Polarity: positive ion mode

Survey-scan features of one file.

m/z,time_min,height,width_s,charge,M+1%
487.013,1.48,3.7e1,7,-,-
251.070,1.48,3.0e1,11,-,-
201.958,1.48,2.9e1,13,-,-
289.977,1.50,1.0e2,14,-,-
440.980,1.51,2.1e2,7,1,15
291.970,1.51,5.1e1,13,-,-
123.055,1.51,3.6e1,7,-,-
451.984,1.51,3.3e1,13,-,-
686.002,1.53,4.0e2,6,-,-
687.999,1.53,2.3e2,7,1,30
129.018,1.53,9.6e1,7,-,-
139.002,1.53,7.1e1,9,-,-
542.068,1.53,3.5e1,4,-,-
682.993,1.55,1.4e2,7,1,43
664.119,1.55,6.7e1,10,-,-
732.050,1.55,4.2e1,6,-,-
968.982,1.56,1.5e2,11,1,36
700.018,1.56,5.2e1,13,-,-
718.021,1.56,4.7e1,22,-,-
734.036,1.56,4.7e1,5,-,-
972.980,1.56,4.5e1,10,-,-
476.009,1.60,2.2e2,10,1,21
585.109,1.60,7.3e1,8,-,-
702.013,1.60,3.2e1,12,-,-
915.061,1.60,3.1e1,8,-,-
715.190,1.60,3.0e1,5,-,-
340.087,1.60,3.0e1,10,-,-
358.095,1.62,1.5e3,8,1,18
196.043,1.62,1.2e3,9,1,12
931.022,1.62,5.4e2,8,1,32
795.149,1.62,5.1e2,6,1,32
396.054,1.62,2.8e2,9,1,16
875.109,1.62,2.2e2,7,-,-
438.054,1.62,1.9e2,9,-,-
146.063,1.62,1.4e2,11,-,-
276.000,1.62,1.0e2,7,-,-
913.061,1.62,7.7e1,5,-,-
532.973,1.62,5.1e1,12,-,-
461.995,1.62,5.0e1,6,-,-
464.965,1.62,3.7e1,12,-,-
571.091,1.62,3.7e1,8,-,-
440.051,1.62,3.6e1,9,-,-
853.063,1.62,3.4e1,7,-,-
1371.060,1.62,3.3e1,6,-,-
1060.907,1.62,2.9e1,6,-,-
928.015,1.63,2.0e2,8,1,46
414.023,1.63,7.8e1,7,-,-
460.022,1.63,6.3e1,12,-,-
132.049,1.63,6.0e1,7,-,-
128.051,1.63,5.7e1,8,-,-
497.969,1.65,8.5e1,16,-,-
491.980,1.65,6.9e1,8,1,34
467.964,1.65,6.2e1,10,-,-
950.053,1.65,5.0e1,6,-,-
466.962,1.65,3.2e1,11,-,-
493.974,1.67,5.4e2,12,1,24
411.007,1.67,1.2e2,12,-,-
948.054,1.67,7.2e1,7,-,-
251.966,1.67,6.1e1,8,-,-
292.992,1.67,5.1e1,4,-,-
178.034,1.67,5.0e1,18,-,-
971.979,1.67,4.4e1,10,-,-
416.012,1.67,4.3e1,11,-,-
253.963,1.67,3.1e1,9,-,-
732.040,1.68,7.5e1,8,-,-
496.966,1.68,6.1e1,10,-,-
130.049,1.70,1.7e2,10,-,-
255.990,1.70,3.2e1,7,-,-
145.051,1.70,2.9e1,12,-,-
213.964,1.72,1.9e2,8,-,-
254.991,1.72,1.9e2,8,-,-
215.959,1.72,9.2e1,8,-,-
277.032,1.72,8.8e1,6,-,-
326.964,1.72,7.2e1,5,-,-
228.968,1.72,4.9e1,8,-,-
366.093,1.73,5.6e2,6,1,17
502.113,1.73,2.2e2,4,-,-
510.103,1.77,1.0e2,6,-,-
270.096,1.79,1.6e2,4,-,-
124.039,1.79,6.8e1,4,-,-
140.996,1.79,4.6e1,16,-,-
184.986,1.80,7.2e1,57,-,-
424.102,1.82,1.7e2,6,1,23
145.954,1.82,7.4e1,41,-,-
512.111,1.82,6.8e1,7,-,-
512.117,1.84,5.9e1,9,-,-
613.156,1.85,7.8e2,4,1,26
307.073,1.87,1.0e3,7,1,25
307.580,1.87,3.5e2,4,1,19
484.117,1.87,2.1e2,8,-,-
215.980,1.87,2.0e2,6,1,11
101.023,1.87,1.8e2,4,-,-
320.090,1.87,1.5e2,3,-,-
182.081,1.87,1.3e2,5,-,-
171.990,1.87,1.2e2,3,-,-
355.072,1.87,7.4e1,3,-,-
289.973,1.87,6.2e1,4,-,-
335.038,1.87,5.9e1,6,2,21
538.124,1.87,5.4e1,6,-,-
165.053,1.87,5.3e1,3,-,-
173.987,1.87,4.5e1,6,-,-
298.566,1.87,4.3e1,6,-,-
140.991,1.90,4.1e1,7,-,-
141.960,1.94,3.5e1,15,-,-
343.087,1.96,8.9e1,8,-,-
426.116,1.97,5.9e1,8,-,-
505.988,1.97,4.9e1,7,-,-
510.982,1.97,4.1e1,4,-,-
507.990,1.99,3.7e2,6,1,24
372.112,1.99,2.2e2,5,-,-
160.079,1.99,9.2e1,5,-,-
265.981,1.99,5.8e1,6,-,-
132.100,2.02,3.6e2,4,1,9
496.125,2.04,6.9e1,10,1,31
101.965,2.06,4.5e1,55,-,-
442.113,2.06,4.4e1,9,-,-
140.034,2.07,6.2e1,4,-,-
140.994,2.09,5.3e1,23,-,-
138.979,2.11,3.4e1,21,-,-
424.101,2.13,5.0e1,6,-,-
438.112,2.13,4.3e1,5,-,-
141.957,2.13,3.9e1,14,-,-
410.121,2.14,7.6e1,4,-,-
143.959,2.19,1.6e2,68,-,-
308.081,2.24,3.4e1,13,-,-
538.126,2.30,2.8e2,4,-,-
500.115,2.33,2.4e2,5,-,-
247.986,2.35,8.0e1,4,-,-
146.061,2.36,3.7e2,5,-,-
522.008,2.36,1.8e2,3,-,-
129.037,2.36,6.8e1,4,-,-
209.045,2.38,1.2e2,5,-,-
227.076,2.38,1.0e2,4,-,-
224.075,2.38,9.8e1,6,-,-
223.057,2.38,7.1e1,8,-,-
164.070,2.40,2.9e1,3,-,-
307.075,2.41,4.4e1,7,2,32
385.104,2.45,6.8e1,6,-,-
145.952,2.48,6.2e1,9,-,-
154.967,2.52,3.2e1,49,-,-
120.079,2.53,3.3e2,4,-,-
146.061,2.57,4.1e1,5,-,-
163.983,2.60,4.3e1,5,-,-
117.960,2.64,6.3e1,78,-,-
141.957,2.64,4.4e1,12,-,-
137.965,2.70,3.2e1,63,-,-
133.975,2.72,3.3e1,27,-,-
158.962,2.74,6.7e1,81,1,11
184.985,2.79,7.1e1,10,-,-
453.056,2.82,1.4e2,4,-,-
146.118,2.82,3.1e1,4,-,-
536.020,2.84,6.3e2,4,1,27
238.091,2.84,6.0e2,3,-,-
220.083,2.84,2.5e2,4,1,12
145.049,2.84,3.1e1,7,-,-
184.983,2.89,5.4e1,4,-,-
140.952,2.89,3.7e1,15,-,-
145.955,2.91,7.5e1,34,-,-
246.976,2.96,1.1e2,5,-,-
186.960,2.98,3.7e1,9,-,-
298.095,3.01,2.8e2,3,-,-
140.995,3.01,5.5e1,24,-,-
141.959,3.03,4.2e1,19,-,-
115.964,3.04,1.5e2,79,-,-
160.078,3.04,6.7e1,6,-,-
392.148,3.08,4.5e1,5,-,-
477.978,3.09,8.4e2,3,-,-
479.975,3.09,5.1e2,3,-,-
324.092,3.09,3.0e2,3,-,-
162.040,3.09,2.4e2,3,-,-
802.121,3.11,3.9e2,3,-,-
186.965,3.15,4.6e1,4,-,-
114.090,3.16,4.2e1,7,-,-
205.096,3.18,1.6e2,3,-,-
211.060,3.18,4.8e1,3,-,-
191.033,3.20,8.8e1,4,-,-
139.989,3.20,3.6e1,49,-,-
154.966,3.20,3.0e1,13,-,-
307.171,3.21,4.2e1,6,-,-
184.983,3.25,5.6e1,11,-,-
141.958,3.26,4.7e1,11,-,-
140.995,3.26,4.4e1,5,-,-
100.508,3.28,1.4e2,58,-,-
138.978,3.28,4.4e1,12,-,-
137.965,3.28,3.8e1,11,-,-
1043.149,3.33,7.8e2,3,-,-
1047.147,3.33,2.1e2,3,-,-
470.082,3.33,1.4e2,5,-,-
308.028,3.33,1.3e2,4,-,-
553.031,3.33,1.0e2,5,-,-
310.024,3.33,5.9e1,6,-,-
414.157,3.35,7.5e3,4,-,-
416.162,3.35,6.9e2,4,1,21
253.111,3.35,6.2e2,4,-,-
381.137,3.35,5.9e2,4,-,-
254.107,3.35,5.1e2,4,-,-
184.114,3.35,2.9e2,5,-,-
494.115,3.35,2.8e2,4,-,-
203.130,3.35,2.2e2,4,-,-
548.035,3.35,8.7e1,7,-,-
218.121,3.35,5.5e1,4,-,-
918.145,3.37,5.8e1,3,-,-
712.085,3.37,4.4e1,4,-,-
130.064,3.38,4.3e2,5,1,12
504.986,3.38,3.3e2,4,1,23
370.112,3.38,1.1e2,4,-,-
357.012,3.40,5.5e1,3,-,-
184.985,3.47,5.4e1,11,-,-
137.965,3.47,3.2e1,16,-,-
138.978,3.50,5.2e1,10,-,-
154.969,3.52,3.0e1,10,-,-
113.962,3.52,3.0e1,7,-,-
757.217,3.54,4.7e2,4,1,32
611.157,3.57,1.9e2,4,1,32
145.955,3.57,6.1e1,50,-,-
186.956,3.62,3.5e1,21,-,-
139.987,3.64,3.9e1,18,-,-
768.674,3.71,4.5e1,4,-,-
422.136,3.71,3.0e1,4,-,-
741.223,3.72,2.2e4,4,1,39
595.163,3.72,3.0e3,4,1,32
433.110,3.72,2.5e3,4,1,23
769.175,3.72,7.5e2,4,2,71
1537.362,3.72,5.3e2,4,-,-
843.152,3.72,2.0e2,4,-,-
651.084,3.72,1.7e2,5,-,-
530.059,3.72,1.1e2,5,-,-
845.140,3.72,1.0e2,4,-,-
653.084,3.72,8.9e1,6,1,31
869.102,3.72,6.1e1,4,-,-
648.078,3.72,5.8e1,6,-,-
287.060,3.72,5.4e1,4,-,-
532.051,3.72,5.1e1,5,-,-
129.054,3.72,5.0e1,4,-,-
796.141,3.72,3.9e1,4,-,-
834.118,3.72,3.2e1,4,-,-
849.102,3.72,3.1e1,7,-,-
202.124,3.74,3.5e1,9,-,-
176.970,3.81,1.1e2,3,-,-
208.070,3.81,8.6e1,5,-,-
207.064,3.83,4.7e2,4,-,-
133.975,3.84,3.6e1,12,-,-
595.163,3.86,3.5e2,4,-,-
330.031,3.86,1.8e2,3,-,-
184.986,3.86,5.6e1,37,-,-
233.082,3.88,4.3e1,3,-,-
140.953,3.88,3.7e1,31,-,-
137.964,3.88,3.2e1,12,-,-
399.118,3.91,6.2e2,4,-,-
160.075,3.91,5.9e2,4,1,14
536.991,3.91,2.4e2,4,1,24
138.980,3.93,4.5e1,21,-,-
207.065,3.95,1.8e2,4,1,13
140.992,3.98,4.9e1,41,-,-
133.972,3.98,4.3e1,4,-,-
140.954,4.03,5.1e1,15,-,-
186.966,4.08,6.1e1,19,-,-
711.211,4.10,5.5e1,3,-,-
163.039,4.12,6.0e1,8,-,-
154.970,4.12,3.5e1,12,-,-
1343.353,4.13,2.9e2,4,1,51
172.096,4.15,2.7e2,4,-,-
156.990,4.15,3.1e1,7,-,-
1033.106,4.17,2.9e2,3,-,-
231.973,4.17,1.7e2,7,-,-
710.056,4.17,1.5e2,3,-,-
325.053,4.18,3.1e2,7,-,-
380.023,4.18,2.2e2,4,-,-
707.037,4.18,1.9e2,3,-,-
194.052,4.18,1.7e2,4,-,-
338.998,4.18,1.2e2,6,-,-
424.013,4.18,1.1e2,5,-,-
233.971,4.18,8.7e1,4,-,-
425.005,4.18,4.2e1,4,-,-
193.047,4.20,4.8e2,7,-,-
236.183,4.23,4.1e2,3,-,-
977.155,4.23,1.6e2,3,-,-
723.048,4.23,3.2e1,6,-,-
595.163,4.25,2.4e4,5,1,31
433.110,4.25,1.4e3,4,1,22
1245.247,4.25,5.9e2,4,-,-
623.116,4.25,5.4e2,4,2,66
1247.245,4.25,3.6e2,4,-,-
697.091,4.25,2.7e2,3,1,34
287.054,4.25,8.3e1,5,-,-
649.083,4.25,7.6e1,7,1,29
700.086,4.25,4.3e1,5,-,-
491.029,4.27,5.0e1,4,-,-
449.105,4.29,1.6e2,3,-,-
186.956,4.30,3.1e1,10,-,-
141.960,4.32,4.8e1,7,-,-
101.965,4.34,4.5e1,21,-,-
140.954,4.34,3.6e1,6,-,-
101.507,4.34,3.5e1,41,-,-
741.224,4.35,1.8e2,6,1,37
111.018,4.35,4.8e1,5,-,-
101.009,4.35,3.3e1,14,-,-
137.965,4.35,3.3e1,31,-,-
565.152,4.37,8.2e1,5,-,-
140.993,4.39,5.4e1,35,-,-
145.954,4.42,6.0e1,29,1,12
140.951,4.42,4.6e1,7,-,-
139.985,4.42,3.2e1,23,-,-
139.989,4.44,3.7e1,15,-,-
186.982,4.44,3.0e1,10,-,-
140.954,4.49,5.3e1,6,-,-
160.076,4.51,2.9e2,3,-,-
154.967,4.56,3.9e1,35,-,-
579.168,4.59,2.3e4,4,1,36
433.109,4.59,7.3e3,4,1,16
1213.255,4.59,6.0e2,4,1,71
676.117,4.59,3.9e2,5,1,32
681.095,4.59,2.4e2,5,-,-
1211.253,4.59,1.2e2,4,-,-
1067.194,4.59,1.2e2,4,-,-
1064.188,4.59,1.1e2,4,-,-
683.091,4.59,1.0e2,5,-,-
632.082,4.59,9.2e1,6,-,-
719.136,4.59,8.0e1,7,-,-
1285.215,4.59,7.6e1,5,-,-
573.089,4.59,4.6e1,6,-,-
705.052,4.59,4.4e1,5,-,-
530.058,4.61,2.7e2,8,-,-
532.050,4.61,1.5e2,6,-,-
571.085,4.61,1.1e2,6,-,-
679.112,4.61,8.1e1,5,-,-
528.056,4.63,4.8e1,7,-,-
143.959,4.66,1.3e2,87,-,-
140.952,4.66,4.6e1,14,-,-
111.018,4.68,5.2e1,4,-,-
101.507,4.68,3.4e1,20,-,-
133.975,4.74,3.4e1,36,-,-
115.964,4.76,1.6e2,88,-,-
188.111,4.76,1.1e2,3,-,-
117.960,4.76,8.6e1,38,-,-
137.963,4.76,3.7e1,14,-,-
355.116,4.78,1.4e2,5,-,-
158.961,4.80,7.4e1,88,-,-
186.965,4.81,5.2e1,10,-,-
111.018,4.83,4.0e1,4,-,-
987.196,4.86,1.7e2,6,-,-
776.084,4.86,7.3e1,6,-,-
147.045,4.86,4.1e1,8,-,-
1077.167,4.88,2.6e3,4,1,50
647.120,4.88,1.8e3,4,1,32
1417.247,4.88,1.5e3,6,1,63
323.074,4.88,8.5e2,5,1,17
340.076,4.88,7.0e2,8,-,-
1075.160,4.88,6.7e2,4,1,61
208.071,4.88,6.6e2,8,-,-
341.084,4.88,6.5e2,4,1,24
1415.244,4.88,6.0e2,4,1,67
681.162,4.88,5.2e2,4,1,35
698.191,4.88,4.2e2,4,1,36
679.148,4.88,3.9e2,4,1,50
175.037,4.88,3.3e2,4,1,13
225.075,4.88,3.3e2,3,1,16
1070.162,4.88,2.5e2,4,1,63
517.130,4.88,2.4e2,6,-,-
547.142,4.88,2.3e2,6,-,-
1074.168,4.88,1.8e2,5,-,-
633.106,4.88,1.6e2,4,-,-
1061.134,4.88,1.1e2,7,-,-
391.068,4.88,9.5e1,3,-,-
1049.193,4.88,9.0e1,5,-,-
1063.135,4.88,8.7e1,5,1,55
373.073,4.88,7.5e1,7,-,-
513.098,4.88,7.0e1,7,-,-
528.105,4.88,6.7e1,5,-,-
766.108,4.88,6.2e1,7,-,-
1048.177,4.88,5.5e1,4,-,-
789.118,4.88,5.3e1,4,-,-
1079.649,4.88,4.5e1,5,-,-
1107.164,4.88,4.4e1,4,-,-
369.094,4.88,3.9e1,5,-,-
1045.196,4.90,6.8e1,8,-,-
687.173,4.90,5.0e1,8,-,-
357.076,4.90,3.1e1,10,-,-
365.170,4.91,2.0e2,4,-,-
353.019,4.91,1.9e2,7,-,-
231.975,4.91,1.8e2,12,-,-
438.030,4.91,1.7e2,11,-,-
233.972,4.91,8.7e1,11,-,-
440.021,4.91,6.6e1,10,-,-
561.159,4.93,2.8e2,3,1,29
531.030,4.93,1.7e2,6,-,-
1202.038,4.93,4.6e1,6,-,-
737.088,4.95,3.4e3,4,1,32
358.110,4.95,8.1e2,4,1,21
735.082,4.95,8.1e2,4,-,-
730.082,4.95,4.8e2,4,-,-
339.069,4.95,3.3e2,9,-,-
734.079,4.95,3.2e2,4,-,-
703.149,4.95,2.2e2,8,-,-
395.004,4.95,1.4e2,5,-,-
748.092,4.95,1.2e2,8,-,-
721.054,4.95,1.1e2,7,-,-
769.074,4.95,8.9e1,7,-,-
719.104,4.95,8.7e1,5,-,-
807.046,4.95,7.9e1,8,-,-
